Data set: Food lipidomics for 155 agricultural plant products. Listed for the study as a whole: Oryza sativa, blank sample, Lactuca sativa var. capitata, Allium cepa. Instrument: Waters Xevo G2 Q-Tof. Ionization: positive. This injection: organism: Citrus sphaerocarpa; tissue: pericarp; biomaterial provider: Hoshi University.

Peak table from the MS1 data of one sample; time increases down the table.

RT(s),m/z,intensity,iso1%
52,149.0239,3.3e2,-
53,196.9977,3.8e2,-
53,433.1413,3.6e2,-
53,275.1992,3.0e2,-
53,390.1208,3.9e2,-
53,411.2557,1.2e3,36
53,261.1112,1.0e3,-
53,182.9853,3.3e2,-
53,514.3248,7.2e2,-
54,453.2644,1.1e3,32
54,329.1040,6.8e2,-
54,246.1239,4.9e2,-
54,215.0195,3.7e2,-
54,197.0032,4.1e2,-
54,513.3268,1.3e3,-
54,419.1268,6.4e2,-
54,288.2894,5.5e2,-
54,227.1721,3.6e2,-
54,288.2950,4.8e2,-
54,531.3687,3.3e2,-
55,514.2838,3.2e2,-
55,486.3664,3.2e2,-
55,689.2289,3.7e2,-
55,476.2600,8.9e2,33
55,690.2238,6.7e2,-
55,171.1508,6.0e2,-
55,571.3451,4.6e2,-
55,470.3323,4.4e2,-
55,558.3524,5.4e2,-
56,135.1168,3.2e2,-
56,546.3788,1.4e3,-
56,460.2439,5.6e2,-
56,470.3384,3.5e2,-
56,147.9299,6.6e2,-
56,394.2537,5.5e2,-
56,155.9725,3.7e2,-
56,514.3301,3.7e2,-
56,215.0239,3.2e2,-
57,428.2119,8.4e2,-
57,398.2803,3.7e2,-
